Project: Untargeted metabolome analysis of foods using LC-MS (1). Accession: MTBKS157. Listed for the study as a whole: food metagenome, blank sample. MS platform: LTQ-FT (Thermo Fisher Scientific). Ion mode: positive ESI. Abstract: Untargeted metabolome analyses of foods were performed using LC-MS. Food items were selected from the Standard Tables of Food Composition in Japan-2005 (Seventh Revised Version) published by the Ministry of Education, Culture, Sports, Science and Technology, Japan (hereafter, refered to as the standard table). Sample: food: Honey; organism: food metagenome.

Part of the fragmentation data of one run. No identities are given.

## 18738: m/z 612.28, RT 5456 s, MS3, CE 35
221.360(3)
225.340(4)
252.259(3)
280.360(3)
313.047(3)
314.074(8)
329.411(3)
355.106(5)
373.340(5)
374.185(7)
401.318(10)
403.223(8)
404.358(18)
417.037(5)
419.463(8)
463.465(11)
464.602(3)
506.619(6)
507.274(100)
508.214(74)
523.257(4)
593.135(5)

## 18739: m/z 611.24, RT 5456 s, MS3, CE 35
219.299(3)
225.188(31)
251.046(9)
267.362(1)
269.209(12)
279.263(7)
312.911(7)
315.048(7)
329.258(6)
357.111(3)
373.525(4)
375.202(9)
402.879(3)
417.137(2)
419.383(2)
467.590(2)
504.861(7)
505.567(4)
507.272(100)
522.973(7)

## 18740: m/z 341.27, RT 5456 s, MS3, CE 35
121.056(8)
132.946(5)
134.867(8)
149.138(20)
158.971(8)
161.290(7)
163.222(7)
173.078(20)
186.758(9)
200.939(9)
219.412(7)
229.206(6)
231.101(8)
233.237(29)
235.460(6)
245.431(14)
247.147(20)
251.151(100)
255.264(6)
257.247(11)
299.427(15)
323.297(79)

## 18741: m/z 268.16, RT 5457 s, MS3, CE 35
184.220(4)
212.027(100)
252.135(5)

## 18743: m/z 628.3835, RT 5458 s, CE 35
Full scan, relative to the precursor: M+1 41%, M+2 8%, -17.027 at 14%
373.208(1)
417.041(2)
507.246(14)
611.189(100)

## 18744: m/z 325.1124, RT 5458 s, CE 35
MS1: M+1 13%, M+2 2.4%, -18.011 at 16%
135.166(1)
144.981(2)
162.952(4)
195.110(1)
212.033(2)
216.759(2)
223.207(1)
229.172(2)
240.144(1)
247.168(3)
253.014(4)
265.265(1)
268.126(100)
269.226(36)
271.075(8)
286.309(1)
288.282(7)
288.994(38)
297.153(1)
307.048(21)

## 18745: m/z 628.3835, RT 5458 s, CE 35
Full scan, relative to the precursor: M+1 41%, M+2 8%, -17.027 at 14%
373.360(2)
374.105(3)
416.889(2)
507.210(12)
508.275(9)
611.200(100)
612.268(77)

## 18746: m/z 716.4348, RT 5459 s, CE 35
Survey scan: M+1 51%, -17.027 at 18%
308.801(4)
373.070(2)
417.302(1)
451.142(1)
567.825(1)
577.529(2)
592.979(4)
595.236(9)
611.291(8)
654.553(2)
655.671(5)
659.335(4)
675.125(2)
697.396(4)
699.320(100)

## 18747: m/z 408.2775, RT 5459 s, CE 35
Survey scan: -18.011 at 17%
143.031(32)
154.849(14)
158.962(13)
179.043(13)
217.206(21)
257.244(23)
265.206(22)
313.324(25)
314.367(20)
323.394(15)
334.186(31)
336.850(34)
339.125(26)
341.190(52)
343.355(15)
359.181(62)
361.850(24)
372.177(16)
373.259(48)
377.003(17)
390.352(100)
391.089(63)

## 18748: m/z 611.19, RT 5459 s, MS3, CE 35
193.035(3)
211.300(7)
220.982(4)
225.099(7)
265.182(3)
271.067(3)
297.193(3)
299.571(3)
311.263(3)
313.148(13)
315.119(4)
322.183(4)
359.383(4)
373.256(13)
375.065(3)
403.250(18)
416.840(7)
419.294(6)
443.191(4)
463.027(9)
507.216(100)
549.249(3)

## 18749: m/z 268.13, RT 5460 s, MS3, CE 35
183.129(14)
212.147(100)
252.088(14)

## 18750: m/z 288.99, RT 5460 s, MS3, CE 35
130.868(47)
195.020(53)
253.139(100)
263.211(21)

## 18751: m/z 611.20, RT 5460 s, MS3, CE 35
173.062(2)
251.212(2)
265.423(2)
267.327(2)
271.270(4)
308.765(3)
313.237(7)
315.391(11)
357.585(2)
373.228(11)
401.238(5)
403.552(3)
416.734(4)
417.355(5)
419.153(3)
463.550(6)
507.232(100)
523.645(1)
527.540(5)
567.274(11)
568.848(3)

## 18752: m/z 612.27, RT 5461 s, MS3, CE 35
223.448(7)
225.215(6)
252.129(4)
269.151(4)
313.075(5)
329.048(5)
339.832(3)
367.155(4)
373.251(8)
374.316(8)
401.057(8)
402.310(9)
403.390(3)
417.295(10)
418.277(4)
420.265(4)
464.202(4)
507.081(83)
508.324(100)
524.052(10)
568.287(3)
575.705(5)

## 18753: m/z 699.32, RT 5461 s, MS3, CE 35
225.348(7)
293.282(27)
313.170(30)
357.183(16)
371.801(7)
373.248(24)
416.807(2)
491.230(9)
507.459(5)
522.713(19)
551.725(3)
593.236(10)
595.299(100)
655.464(31)
681.308(27)

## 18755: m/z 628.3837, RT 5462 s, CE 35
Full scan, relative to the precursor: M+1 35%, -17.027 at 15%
265.155(1)
306.235(3)
313.079(1)
403.481(2)
419.192(1)
507.244(7)
509.570(1)
524.344(2)
593.140(4)
611.231(100)

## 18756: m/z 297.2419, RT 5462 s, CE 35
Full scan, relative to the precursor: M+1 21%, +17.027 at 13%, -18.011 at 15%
94.974(3)
108.866(2)
123.009(4)
124.933(1)
138.988(4)
153.096(2)
155.121(1)
183.002(2)
197.089(7)
199.154(2)
203.257(6)
209.141(1)
211.032(4)
213.128(2)
223.130(2)
237.262(5)
239.218(14)
243.075(3)
251.209(4)
255.163(4)
261.114(3)
279.195(100)

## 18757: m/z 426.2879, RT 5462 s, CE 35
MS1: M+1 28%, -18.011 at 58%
177.138(15)
230.140(27)
378.202(49)
385.307(27)
391.334(11)
408.366(100)
409.025(61)

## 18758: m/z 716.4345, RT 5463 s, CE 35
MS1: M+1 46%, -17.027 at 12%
251.207(2)
265.025(2)
373.152(4)
401.152(2)
416.976(1)
427.140(1)
489.473(1)
593.240(2)
595.175(12)
611.463(1)
653.739(1)
655.567(4)
697.910(1)
699.236(100)

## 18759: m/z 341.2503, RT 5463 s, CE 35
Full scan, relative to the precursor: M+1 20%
109.115(2)
130.857(1)
143.135(2)
151.089(1)
175.226(2)
199.043(2)
203.229(1)
249.193(2)
277.185(1)
296.684(2)
301.284(10)
325.243(100)
326.212(3)

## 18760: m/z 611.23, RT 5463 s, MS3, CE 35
190.670(3)
193.092(1)
220.897(1)
223.114(2)
225.303(2)
249.176(4)
251.163(2)
253.048(3)
269.157(2)
295.202(4)
309.333(4)
313.020(6)
339.176(3)
373.068(15)
401.126(8)
403.106(6)
417.370(4)
419.267(8)
463.132(8)
507.267(100)
567.545(7)
593.198(1)

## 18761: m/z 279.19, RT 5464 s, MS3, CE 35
95.035(18)
97.026(25)
108.995(35)
124.957(12)
137.124(13)
141.342(10)
155.043(17)
161.110(13)
165.215(11)
169.074(48)
175.332(21)
179.320(13)
187.226(13)
193.111(34)
201.406(14)
203.112(34)
209.349(19)
221.127(82)
223.019(13)
237.226(28)
243.384(33)
261.175(100)

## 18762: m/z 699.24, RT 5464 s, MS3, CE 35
253.077(4)
269.291(6)
271.088(5)
295.311(2)
309.102(8)
313.260(7)
314.810(7)
353.495(3)
355.099(2)
373.210(10)
403.224(9)
417.098(22)
419.462(4)
463.360(11)
549.261(5)
595.244(100)
681.477(19)

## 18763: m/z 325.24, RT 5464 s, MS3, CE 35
117.078(3)
130.932(3)
139.030(3)
142.896(4)
149.146(4)
153.026(3)
167.035(6)
168.839(3)
170.802(4)
177.014(3)
180.791(3)
185.009(15)
194.959(3)
199.053(9)
207.246(3)
210.999(3)
227.343(4)
247.285(25)
249.350(8)
297.320(10)
305.359(2)
307.310(100)

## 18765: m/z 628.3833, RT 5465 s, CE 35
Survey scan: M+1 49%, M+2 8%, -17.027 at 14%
309.330(1)
401.349(1)
417.119(1)
507.287(24)
522.993(1)
567.376(1)
593.259(1)
610.109(1)
611.283(100)

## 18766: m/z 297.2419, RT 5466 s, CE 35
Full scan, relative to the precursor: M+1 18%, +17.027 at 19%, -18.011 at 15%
95.036(1)
109.042(1)
134.981(2)
138.895(2)
153.095(2)
155.104(1)
168.861(1)
181.132(1)
197.030(9)
203.189(2)
219.054(2)
221.249(4)
225.197(1)
237.239(11)
239.002(15)
241.151(2)
243.085(4)
261.104(9)
279.239(100)
280.313(3)
287.864(3)
288.698(1)

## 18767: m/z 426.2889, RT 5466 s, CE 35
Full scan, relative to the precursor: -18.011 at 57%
152.946(7)
158.970(4)
183.104(12)
224.894(10)
232.063(18)
260.111(8)
267.165(8)
313.122(21)
339.310(11)
346.061(17)
363.170(18)
367.295(27)
372.898(12)
376.856(13)
380.188(8)
391.055(12)
407.835(100)
409.394(13)

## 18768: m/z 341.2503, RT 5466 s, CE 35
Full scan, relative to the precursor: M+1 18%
109.012(1)
123.074(1)
137.080(2)
181.126(1)
232.933(1)
249.241(3)
254.916(1)
294.042(1)
299.186(1)
301.216(3)
325.266(100)
326.230(2)

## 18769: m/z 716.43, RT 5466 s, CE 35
221.156(2)
250.726(1)
252.309(2)
311.246(1)
326.902(1)
329.366(1)
330.990(2)
373.426(5)
416.784(1)
419.510(1)
463.284(1)
472.736(1)
501.033(1)
542.797(2)
593.279(3)
595.208(12)
610.943(2)
641.359(2)
655.103(1)
681.740(2)
698.657(11)
699.335(100)

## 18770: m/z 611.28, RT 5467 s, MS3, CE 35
190.948(4)
225.042(11)
227.124(2)
249.225(2)
251.113(3)
267.366(6)
269.205(9)
304.293(3)
313.132(8)
323.195(3)
373.315(4)
375.482(2)
382.978(2)
401.200(8)
402.735(3)
403.387(5)
417.000(3)
419.005(3)
463.529(2)
507.220(100)
533.481(2)
567.256(7)

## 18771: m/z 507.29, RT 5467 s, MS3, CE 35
173.200(31)
225.234(51)
251.168(30)
269.242(26)
271.369(21)
279.335(46)
313.018(48)
356.893(9)
400.723(57)
403.287(100)
419.425(12)

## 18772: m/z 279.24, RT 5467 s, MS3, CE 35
80.954(9)
84.936(6)
94.953(18)
97.074(12)
109.101(9)
121.058(5)
122.988(8)
125.036(10)
150.800(11)
163.214(6)
167.090(8)
169.163(16)
183.142(22)
187.172(11)
197.168(12)
203.239(40)
208.736(7)
221.243(100)
237.114(37)
243.219(10)
261.172(92)
265.018(5)

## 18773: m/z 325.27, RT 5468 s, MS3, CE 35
106.882(5)
109.049(3)
130.394(5)
135.095(6)
140.945(2)
153.038(4)
156.962(7)
164.997(2)
171.071(16)
177.059(2)
182.985(2)
197.012(4)
205.136(3)
211.017(8)
219.266(2)
247.158(18)
249.094(7)
251.077(3)
269.276(7)
297.290(9)
307.293(100)
309.093(7)

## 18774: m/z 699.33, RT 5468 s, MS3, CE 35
220.848(8)
225.109(42)
250.976(5)
252.835(11)
265.065(13)
270.987(13)
310.910(10)
313.452(7)
341.453(6)
356.928(26)
357.541(9)
373.201(18)
387.081(21)
500.378(16)
523.347(12)
533.042(7)
551.706(15)
595.401(100)
611.371(35)
654.814(14)
655.596(4)
680.855(12)

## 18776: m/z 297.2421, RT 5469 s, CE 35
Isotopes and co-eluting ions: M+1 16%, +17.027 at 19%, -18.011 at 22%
109.018(3)
111.108(2)
136.978(2)
139.129(3)
153.013(2)
175.006(2)
183.036(3)
193.099(2)
195.000(2)
197.118(6)
211.021(4)
221.248(5)
233.213(2)
236.983(7)
239.123(15)
243.119(2)
255.151(2)
257.018(2)
261.267(5)
269.187(2)
279.218(100)
281.123(2)

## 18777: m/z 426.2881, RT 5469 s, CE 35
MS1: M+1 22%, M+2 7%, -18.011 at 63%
136.928(62)
166.920(16)
178.969(10)
205.169(55)
245.284(21)
249.205(22)
277.882(31)
294.134(21)
339.400(39)
355.836(25)
357.374(30)
364.167(25)
377.306(58)
390.082(57)
391.215(54)
395.239(29)
406.109(43)
408.249(100)

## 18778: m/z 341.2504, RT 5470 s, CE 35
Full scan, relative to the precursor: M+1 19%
108.938(1)
122.973(2)
160.993(1)
175.041(2)
188.088(1)
211.103(1)
247.231(3)
249.234(4)
265.275(1)
297.062(1)
301.283(5)
307.192(3)
325.186(100)
325.969(2)

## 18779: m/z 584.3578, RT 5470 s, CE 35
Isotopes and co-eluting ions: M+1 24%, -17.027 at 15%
356.818(1)
373.311(2)
375.232(1)
463.299(10)
565.889(1)
567.175(100)

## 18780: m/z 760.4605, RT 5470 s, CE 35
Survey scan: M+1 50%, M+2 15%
225.025(3)
265.030(1)
309.129(4)
313.256(2)
359.260(1)
373.312(3)
416.326(1)
417.030(2)
419.124(2)
445.271(3)
464.200(2)
489.360(1)
507.514(1)
549.371(1)
551.181(3)
595.350(1)
611.215(2)
639.397(13)
655.379(3)
699.390(3)
724.454(1)
743.251(100)

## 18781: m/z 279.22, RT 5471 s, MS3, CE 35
94.873(11)
97.052(12)
109.153(8)
132.891(12)
135.241(10)
137.057(8)
140.992(9)
145.281(7)
151.235(17)
154.829(10)
160.805(5)
168.911(32)
182.903(43)
187.225(6)
196.940(8)
201.254(16)
203.277(44)
221.145(85)
233.230(10)
237.305(40)
243.121(38)
261.244(100)

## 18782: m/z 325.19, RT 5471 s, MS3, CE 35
116.877(5)
121.067(4)
122.977(2)
143.105(3)
157.142(6)
163.023(4)
165.299(3)
167.094(4)
169.134(6)
171.027(7)
180.851(3)
185.079(4)
198.139(2)
213.279(3)
225.239(3)
247.214(16)
248.313(2)
249.331(6)
271.367(4)
277.282(2)
289.394(3)
307.309(100)

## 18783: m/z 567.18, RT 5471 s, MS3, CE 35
174.793(2)
225.227(3)
267.241(2)
269.154(6)
271.122(2)
311.428(1)
313.016(2)
315.140(2)
339.247(2)
357.678(2)
359.177(9)
373.219(16)
375.296(2)
418.923(6)
419.697(2)
445.024(2)
463.224(100)
523.223(2)
548.384(1)
549.353(2)

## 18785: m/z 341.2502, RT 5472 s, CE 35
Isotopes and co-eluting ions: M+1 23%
135.109(2)
143.062(2)
149.190(1)
156.880(2)
169.056(2)
172.967(2)
182.901(3)
187.056(2)
197.034(1)
211.131(2)
247.178(3)
267.182(1)
295.285(5)
299.174(3)
305.275(4)
313.362(3)
323.344(100)

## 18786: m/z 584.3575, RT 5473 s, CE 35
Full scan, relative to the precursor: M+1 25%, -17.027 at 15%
463.251(12)
567.245(100)

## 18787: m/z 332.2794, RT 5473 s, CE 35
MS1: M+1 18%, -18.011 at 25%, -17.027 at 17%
131.134(7)
154.979(7)
162.186(6)
163.947(7)
169.033(9)
173.132(7)
179.176(10)
182.920(6)
191.098(29)
227.105(33)
233.278(6)
239.100(26)
258.254(7)
261.216(13)
269.100(11)
279.163(83)
285.806(5)
297.136(18)
301.010(9)
304.325(12)
314.217(100)
315.190(21)

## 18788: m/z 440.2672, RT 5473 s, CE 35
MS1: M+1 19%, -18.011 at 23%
136.956(8)
139.015(4)
160.847(16)
167.092(13)
179.211(4)
205.142(8)
248.897(18)
253.199(17)
295.022(8)
339.273(17)
365.904(38)
386.812(5)
399.224(10)
404.398(37)
422.149(100)

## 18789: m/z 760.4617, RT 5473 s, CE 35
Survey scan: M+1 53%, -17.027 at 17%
223.096(2)
225.115(4)
279.170(2)
287.011(2)
288.356(2)
313.239(4)
353.037(2)
355.291(2)
357.006(2)
373.285(11)
417.256(5)
447.152(2)
490.779(2)
549.182(5)
583.764(2)
595.323(4)
611.372(2)
639.178(16)
655.465(3)
656.213(3)
681.304(2)
743.290(100)

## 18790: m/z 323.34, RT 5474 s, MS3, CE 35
111.001(8)
121.084(6)
125.046(7)
147.075(6)
149.249(5)
152.899(11)
155.140(7)
167.207(7)
168.954(100)
183.174(79)
184.911(7)
193.128(6)
197.102(32)
205.221(13)
211.250(5)
245.031(21)
247.282(25)
255.058(7)
265.022(7)
287.322(15)
295.212(26)
305.367(88)

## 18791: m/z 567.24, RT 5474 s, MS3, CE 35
177.338(2)
251.060(2)
261.136(1)
269.164(2)
310.983(2)
345.828(1)
357.260(1)
359.185(12)
373.139(4)
375.003(3)
401.371(2)
417.020(1)
419.266(2)
463.263(100)
479.356(3)

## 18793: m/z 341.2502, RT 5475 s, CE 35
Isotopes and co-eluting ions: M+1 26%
107.047(3)
142.877(1)
159.120(1)
169.081(3)
173.017(4)
187.148(1)
207.097(2)
211.160(1)
223.128(4)
247.156(3)
281.153(1)
296.240(1)
299.287(1)
299.919(1)
305.322(3)
323.385(100)

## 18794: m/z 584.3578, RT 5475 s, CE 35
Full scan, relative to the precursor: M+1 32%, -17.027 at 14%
463.285(13)
567.188(100)

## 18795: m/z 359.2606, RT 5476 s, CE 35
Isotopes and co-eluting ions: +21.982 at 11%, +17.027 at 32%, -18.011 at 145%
123.094(2)
134.896(2)
137.110(1)
148.986(3)
187.068(2)
208.995(1)
233.108(1)
247.213(3)
251.216(43)
265.270(11)
270.297(2)
275.299(1)
310.165(2)
313.210(2)
315.130(2)
323.280(1)
328.151(2)
332.053(2)
341.283(100)
349.956(2)

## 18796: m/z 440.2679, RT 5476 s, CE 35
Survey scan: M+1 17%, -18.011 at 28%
137.087(8)
147.189(7)
174.787(9)
229.007(6)
241.218(8)
261.094(19)
278.052(4)
281.129(10)
288.202(13)
295.187(9)
324.287(4)
331.976(4)
353.255(18)
356.191(7)
365.729(9)
371.250(8)
381.449(7)
387.071(6)
396.162(4)
409.331(12)
422.340(100)
425.446(6)

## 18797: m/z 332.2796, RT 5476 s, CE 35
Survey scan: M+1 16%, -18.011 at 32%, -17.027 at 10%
141.116(11)
157.116(15)
192.160(10)
204.206(10)
204.946(7)
219.278(9)
221.115(36)
234.214(9)
238.301(24)
241.293(36)
244.758(16)
261.297(17)
269.229(8)
279.302(100)
282.914(8)
296.140(10)
296.831(15)
301.064(33)
302.190(15)
304.256(14)
314.274(98)
315.023(38)

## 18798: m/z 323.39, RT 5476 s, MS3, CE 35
107.126(7)
124.922(10)
131.120(7)
133.077(7)
141.032(8)
142.915(9)
147.020(12)
160.913(5)
164.944(7)
169.090(88)
177.265(6)
183.137(46)
197.142(42)
205.004(8)
223.067(5)
245.282(10)
247.124(18)
265.243(15)
281.190(8)
287.390(15)
295.252(29)
305.323(100)

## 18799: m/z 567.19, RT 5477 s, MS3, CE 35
192.899(2)
227.049(2)
265.058(5)
269.271(4)
313.196(2)
315.097(1)
359.245(5)
373.117(21)
400.613(2)
401.225(2)
417.255(2)
463.311(100)
478.782(1)
489.124(3)
549.205(2)

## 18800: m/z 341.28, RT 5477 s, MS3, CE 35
121.061(21)
133.035(14)
135.123(16)
144.814(14)
149.017(7)
153.098(6)
158.905(15)
163.047(10)
164.941(8)
173.058(34)
175.144(11)
184.963(9)
187.067(23)
191.238(9)
201.191(7)
204.916(8)
233.055(37)
247.398(23)
251.311(100)
285.417(6)
299.368(7)
323.376(44)

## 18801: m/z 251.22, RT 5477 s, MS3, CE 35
77.243(25)
85.089(54)
98.697(21)
107.023(44)
109.028(27)
121.003(80)
135.062(100)
136.798(29)

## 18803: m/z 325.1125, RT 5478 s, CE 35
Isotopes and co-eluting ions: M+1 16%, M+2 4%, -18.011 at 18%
95.063(2)
126.932(5)
144.917(6)
162.904(14)
192.944(2)
205.255(2)
212.143(4)
222.775(2)
228.935(3)
241.163(5)
245.227(2)
247.186(10)
252.953(8)
259.234(3)
268.195(96)
269.263(74)
271.106(15)
279.164(3)
283.088(3)
288.882(100)
301.018(2)
307.149(28)

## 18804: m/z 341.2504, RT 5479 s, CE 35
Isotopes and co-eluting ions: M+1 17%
120.916(1)
135.077(1)
143.076(2)
157.020(1)
168.992(2)
172.987(2)
183.121(1)
187.041(1)
211.044(1)
223.182(2)
229.176(1)
247.296(3)
295.220(3)
299.297(2)
305.240(5)
323.364(100)
